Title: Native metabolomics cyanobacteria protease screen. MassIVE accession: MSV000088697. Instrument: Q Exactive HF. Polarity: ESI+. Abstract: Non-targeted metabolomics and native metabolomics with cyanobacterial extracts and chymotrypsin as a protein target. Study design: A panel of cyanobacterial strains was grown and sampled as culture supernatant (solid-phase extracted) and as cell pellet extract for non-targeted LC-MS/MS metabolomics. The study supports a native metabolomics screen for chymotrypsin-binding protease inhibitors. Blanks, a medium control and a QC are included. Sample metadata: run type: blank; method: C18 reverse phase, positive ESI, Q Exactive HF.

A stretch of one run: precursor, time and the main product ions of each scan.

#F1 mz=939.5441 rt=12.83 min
Product m/z;int
469.187;27
513.176;30
514.179;25
525.213;38
526.216;41
543.224;14
574.242;38
601.229;77
602.232;100
629.224;32

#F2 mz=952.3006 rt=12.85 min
Product m/z;int
74.097;100
106.088;6
117.087;6
285.007;7
303.321;13
545.039;6
569.594;6
749.816;6
760.019;7

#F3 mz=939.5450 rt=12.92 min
Product m/z;int
469.187;25
513.177;30
514.179;23
525.214;37
526.216;38
543.224;14
574.242;35
601.229;73
602.232;100
629.225;33

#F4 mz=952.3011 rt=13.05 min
Product m/z;int
73.047;6
74.097;100
75.100;6
91.058;9
303.319;16
347.391;5
373.190;6
446.202;6

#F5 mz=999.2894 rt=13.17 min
Product m/z;int
73.047;61
91.058;100
167.055;32
225.043;24
285.010;58
299.062;57
355.069;48
356.070;35
359.028;49
360.029;24

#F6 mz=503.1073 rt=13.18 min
Product m/z;int
73.047;30
91.058;55
149.045;16
167.056;90
239.095;12
281.051;11
283.030;16
299.062;100
303.340;11
344.977;36

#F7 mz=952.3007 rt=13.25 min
Product m/z;int
74.097;100
91.058;11
99.887;5
128.163;5
148.181;6
167.055;6
218.854;5
303.332;12
497.683;6
535.780;6

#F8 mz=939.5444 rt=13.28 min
Product m/z;int
469.187;27
513.176;30
514.178;23
525.213;40
526.216;39
543.224;16
574.242;39
601.229;75
602.232;100
629.224;32

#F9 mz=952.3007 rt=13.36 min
Product m/z;int
74.097;100
87.222;5
92.546;6
136.229;6
216.704;11
216.729;35
303.340;11
650.110;7

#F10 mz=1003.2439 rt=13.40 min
Product m/z;int
73.047;29
91.058;31
285.009;14
286.008;11
300.062;10
301.059;11
357.066;11
359.025;10
361.026;9
1003.243;100

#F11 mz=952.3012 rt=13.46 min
Product m/z;int
74.097;100
131.036;5
167.055;7
175.990;5
303.336;11
477.015;5

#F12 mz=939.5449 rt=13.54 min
Product m/z;int
469.187;30
513.177;33
514.179;24
525.214;40
526.216;39
543.224;15
574.242;41
601.229;70
602.232;100
629.223;32

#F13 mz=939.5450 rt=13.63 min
Product m/z;int
469.187;26
513.177;28
514.178;23
525.214;40
526.216;39
543.224;16
574.242;40
601.229;79
602.232;100
629.224;34

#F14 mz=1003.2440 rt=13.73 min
Product m/z;int
73.047;24
91.058;33
167.056;9
285.010;8
287.008;8
300.062;9
301.061;9
357.068;11
361.025;9
1003.243;100

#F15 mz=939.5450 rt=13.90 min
Product m/z;int
469.187;29
513.177;34
514.178;24
525.214;46
526.216;39
543.225;17
574.243;46
601.229;83
602.232;100
629.224;46

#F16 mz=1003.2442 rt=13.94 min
Product m/z;int
73.047;21
91.058;29
167.056;7
287.009;8
299.062;10
301.061;8
356.074;7
357.069;8
361.027;9
1003.245;100

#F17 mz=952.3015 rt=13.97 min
Product m/z;int
72.014;6
74.097;100
91.058;10
125.122;6
225.044;6
285.013;7
303.332;21
361.359;6
390.330;7
893.150;7

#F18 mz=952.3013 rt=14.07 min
Product m/z;int
74.097;100
75.100;6
91.058;10
167.056;6
303.330;18
371.938;6

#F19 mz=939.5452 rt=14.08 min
Product m/z;int
469.187;32
513.176;30
514.178;23
525.214;44
526.216;38
543.224;19
574.242;52
601.229;87
602.232;100
629.224;43

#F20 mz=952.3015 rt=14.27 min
Product m/z;int
70.086;6
74.097;100
91.058;8
297.063;5
303.317;13
303.353;10
638.782;6

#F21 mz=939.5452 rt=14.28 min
Product m/z;int
469.187;27
513.177;31
514.178;22
525.214;39
526.216;34
543.223;19
574.243;49
601.230;84
602.232;100
629.224;45

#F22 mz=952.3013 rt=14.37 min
Product m/z;int
74.097;100
91.058;10
303.316;10
475.709;6
515.291;6

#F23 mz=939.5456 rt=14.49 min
Product m/z;int
469.187;31
513.177;33
514.179;21
525.213;51
526.216;37
543.223;22
574.242;54
601.230;80
602.231;100
629.224;48

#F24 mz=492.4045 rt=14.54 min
Product m/z;int
57.071;14
74.097;100
117.953;5
263.057;5

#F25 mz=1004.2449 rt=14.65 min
Product m/z;int
73.048;12
91.058;14
167.056;6
217.971;12
287.007;5
299.061;3
301.062;5
357.068;7
361.029;5
1004.245;100

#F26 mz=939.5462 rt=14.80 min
Product m/z;int
469.187;38
513.177;33
514.173;15
525.214;54
526.216;33
543.222;29
574.242;65
601.229;100
602.232;98
629.224;70

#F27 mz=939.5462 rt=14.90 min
Product m/z;int
469.186;40
513.177;37
514.178;20
525.213;55
526.216;30
543.224;28
574.242;81
601.229;100
602.232;85
629.224;72

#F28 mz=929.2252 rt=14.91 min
Product m/z;int
73.047;19
91.058;43
167.056;10
217.885;15
286.011;10
287.009;12
299.063;10
301.061;11
357.070;10
929.226;100

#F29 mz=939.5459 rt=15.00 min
Product m/z;int
469.188;44
513.176;37
514.176;17
525.214;58
526.217;33
543.225;29
574.242;80
601.229;96
602.232;100
629.224;75

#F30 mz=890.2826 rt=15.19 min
Product m/z;int
73.048;26
74.097;100
91.058;38
167.055;19
225.042;10
239.094;15
285.011;12
299.061;17
355.070;8
359.028;18

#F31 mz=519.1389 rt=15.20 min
Product m/z;int
73.047;19
91.058;46
149.045;11
167.055;71
239.094;12
281.052;10
283.030;16
299.062;100
303.338;14
344.976;31

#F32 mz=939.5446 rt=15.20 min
Product m/z;int
217.855;29
469.187;24
513.176;38
514.181;32
525.215;52
526.217;41
574.243;45
601.229;83
602.233;100
629.228;39

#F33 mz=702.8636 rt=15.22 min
Product m/z;int
63.966;4
83.004;4
90.977;70
158.964;63
224.145;5
226.952;100
327.295;4
603.203;4

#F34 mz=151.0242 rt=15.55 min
Product m/z;int
81.070;48
82.014;50
95.086;33
100.025;81
105.003;37
109.065;58
123.080;37
128.019;92
146.030;39
151.024;100

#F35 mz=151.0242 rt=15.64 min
Product m/z;int
81.070;43
95.086;27
100.025;67
109.903;34
128.019;91
145.924;26
146.030;49
151.024;100

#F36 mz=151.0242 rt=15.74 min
Product m/z;int
67.055;33
95.050;51
95.086;39
100.025;35
105.070;33
109.065;56
109.101;49
128.020;100
146.031;43
151.025;47

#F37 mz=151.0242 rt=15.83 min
Product m/z;int
81.071;69
86.993;42
95.086;46
105.070;46
109.065;48
109.904;42
117.966;65
123.081;45
128.020;74
151.025;100

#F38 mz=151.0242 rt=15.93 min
Product m/z;int
81.070;46
95.086;65
100.025;70
109.065;47
117.966;46
123.080;50
128.019;65
151.024;100

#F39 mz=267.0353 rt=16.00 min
Product m/z;int
73.047;100
91.058;97
105.896;10
224.131;13
227.022;10
229.001;37
251.002;14
252.983;17
265.020;24
267.032;18

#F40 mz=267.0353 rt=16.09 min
Product m/z;int
73.047;100
91.058;100
211.027;7
227.023;12
229.002;37
247.013;7
251.005;8
252.983;27
265.020;23
267.035;21

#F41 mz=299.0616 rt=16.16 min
Product m/z;int
91.057;23
109.146;17
268.997;30
285.028;100
299.062;66

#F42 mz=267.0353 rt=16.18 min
Product m/z;int
73.047;99
91.058;100
225.042;8
227.022;9
229.002;35
247.012;9
251.003;7
252.983;29
265.019;24
267.035;25

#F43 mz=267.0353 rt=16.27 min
Product m/z;int
73.047;100
91.058;88
211.027;7
227.023;13
229.001;39
247.012;7
251.006;8
252.983;27
265.020;18
267.035;18

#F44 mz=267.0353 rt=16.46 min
Product m/z;int
73.047;93
91.058;100
227.023;12
229.002;41
247.012;7
248.990;5
251.005;6
252.983;29
265.020;23
267.035;23

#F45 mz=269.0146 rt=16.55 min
Product m/z;int
73.047;76
75.043;19
80.992;19
91.058;100
93.054;25
230.997;30
254.960;25

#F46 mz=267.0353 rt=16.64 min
Product m/z;int
73.047;92
91.058;100
225.042;7
227.023;8
229.002;36
247.012;8
251.004;6
252.983;23
265.020;18
267.035;23

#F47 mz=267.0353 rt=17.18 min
Product m/z;int
73.047;92
91.058;100
225.043;7
227.023;11
229.001;39
247.012;6
251.005;8
252.984;23
265.020;22
267.035;23

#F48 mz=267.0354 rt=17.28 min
Product m/z;int
73.047;93
91.058;100
225.043;8
227.022;13
229.001;38
247.013;7
251.005;8
252.983;26
265.021;15
267.035;23

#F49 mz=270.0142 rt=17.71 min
Product m/z;int
73.047;83
87.474;51
115.305;58
117.700;51
181.712;43
220.560;53
220.579;100

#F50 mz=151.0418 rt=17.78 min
Product m/z;int
73.047;46
81.070;80
95.050;35
95.086;90
100.936;54
105.070;60
109.065;67
109.102;78
123.081;46
151.042;100

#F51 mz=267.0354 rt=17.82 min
Product m/z;int
73.047;94
91.058;100
225.043;6
227.022;12
229.002;39
247.012;8
251.005;8
252.984;27
265.020;23
267.035;19

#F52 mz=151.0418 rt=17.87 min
Product m/z;int
67.055;57
81.070;80
95.086;100
100.936;88
105.070;42
109.065;75
109.101;95
123.081;92
123.117;50
151.042;93

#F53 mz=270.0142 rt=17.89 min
Product m/z;int
66.051;61
73.047;80
178.956;60
224.127;70
224.149;100
259.327;64
267.997;64

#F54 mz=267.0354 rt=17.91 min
Product m/z;int
73.047;94
91.058;100
211.028;8
225.043;6
227.022;11
229.002;42
251.005;7
252.983;28
265.020;23
267.036;22

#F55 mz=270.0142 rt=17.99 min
Product m/z;int
62.020;53
73.047;64
91.058;100
100.089;54
204.862;60
224.139;87
230.138;61
254.183;57
260.213;58

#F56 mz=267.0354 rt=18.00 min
Product m/z;int
73.047;100
91.058;96
211.027;7
225.043;7
227.022;14
229.001;37
247.012;7
252.983;28
265.019;18
267.034;23
